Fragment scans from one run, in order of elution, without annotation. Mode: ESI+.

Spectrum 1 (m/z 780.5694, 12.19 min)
strong (>30%): 146.9853 184.0778 597.4986 721.4929 780.5686
medium (5-30%): 575.5154 576.5184 598.5007 722.4966
weak (<5%): 125.0022 147.9885 185.0794 263.2419 465.2460 577.5240 599.5046 723.4988

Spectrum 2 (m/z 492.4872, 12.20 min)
strong (>30%): 236.2431
medium (5-30%): 98.0318 101.0781 104.1102 121.1016 124.9978 184.0744 184.1003 202.9850 224.2410 225.2401 228.2302 229.2464 231.0255 237.2453 237.2914 238.2493 253.2822 254.2508 264.2737 265.2725 282.2860 317.2868 440.8552 446.2935 455.3633 475.4874 489.3049

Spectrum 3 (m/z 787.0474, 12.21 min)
strong (>30%): 184.0774 502.3398
medium (5-30%): 125.0020 185.0800 186.0811 478.3392 479.3418 496.2416 503.3438 575.5165
weak (<5%): 104.1096 148.9913 163.0222 363.9943 419.2640 443.2661 504.3466 514.2497 520.2454 536.2680 560.2552 576.5197 578.5309 600.5103 601.5042 682.2839 783.5853 784.5950

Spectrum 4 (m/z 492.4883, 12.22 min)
strong (>30%): 236.2418
medium (5-30%): 111.1141 130.9975 183.1818 184.0769 224.2427 224.2661 226.9558 237.2441 238.2556 252.2737 253.2747 254.2536 255.2563 256.2672 264.2727 265.2792 271.1335 285.8070 321.2542 434.2733 492.4879
weak (<5%): 107.0836 191.0174 225.0463 264.3165 283.2955 443.1789

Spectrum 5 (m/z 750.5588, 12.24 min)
strong (>30%): 387.2969 388.3015
medium (5-30%): 95.0855 105.0712 107.0877 121.1043 123.1192 135.1233 145.1045 149.1340 184.0776 189.1637 266.2911 279.2737 356.2982 361.2790 364.2695 389.2965 390.2784 609.5370 611.5524
weak (<5%): 137.1348 159.1219 179.1868 239.2367 364.3593 365.2779 748.5327

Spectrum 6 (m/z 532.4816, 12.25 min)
strong (>30%): 105.0026 532.4803
medium (5-30%): 97.0619 106.9979 186.0962 199.0115 202.1674 241.2177 245.2384 281.1017 283.1282 285.8372 327.2246 334.1805 335.1828 345.0511 345.1878 348.0039 393.3130 398.3632 398.9427 442.8149 478.3308 485.9120 490.9597 529.3783 529.4173 530.5247

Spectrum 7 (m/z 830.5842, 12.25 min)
strong (>30%): 146.9854 184.0770 647.5125 648.5173 771.5054 772.5140 830.5845
medium (5-30%): 63.9692 95.0892 105.0732 109.1099 123.1203 135.1214 147.0121 199.0424 301.1499 305.1264 467.2604 489.2419 505.7627 526.3300 595.0259 625.5233 626.5350 649.5215 773.5193 800.6208 828.5613

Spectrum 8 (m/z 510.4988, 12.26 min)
strong (>30%): 236.2427
medium (5-30%): 224.2417 237.2468 254.2535 264.2741 265.2755 282.2873
weak (<5%): 225.2453 238.2493 252.2709 255.2562 283.2891 475.4731 493.4813

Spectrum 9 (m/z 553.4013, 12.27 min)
strong (>30%): 313.1873 553.3997
medium (5-30%): 263.2041 314.1926
weak (<5%): 254.2631 282.2824 283.7605 312.1819 312.9394 313.2397 315.1859

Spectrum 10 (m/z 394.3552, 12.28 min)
strong (>30%): 394.3549
medium (5-30%): 134.0991
weak (<5%): 106.0674 135.1038 174.9878 177.0990 189.0092 210.1317 229.0753 282.2277 322.2603 323.2682 336.2814 337.2820

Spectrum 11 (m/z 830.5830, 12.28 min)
strong (>30%): 146.9841 184.0785 647.5140 648.5210 771.5063 830.5857
medium (5-30%): 97.1049 133.1011 140.0675 147.9892 154.1309 247.2527 313.2912 339.2926 347.1143 443.2120 490.2505 561.6763 625.5315 626.5302 626.5917 627.5327 648.6216 649.5254 758.5922 772.5143 773.5131 773.5668

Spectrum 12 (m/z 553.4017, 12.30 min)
strong (>30%): 313.1870 553.4003
medium (5-30%): 263.2052 314.1903
weak (<5%): 264.2702 300.2982 312.1750 315.1876

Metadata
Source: Homo sapiens
Acquired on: maXis
Study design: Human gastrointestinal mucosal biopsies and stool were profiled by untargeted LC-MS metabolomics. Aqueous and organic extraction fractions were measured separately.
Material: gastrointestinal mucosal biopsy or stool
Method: organic extract, maXis
Dataset: Human dataset
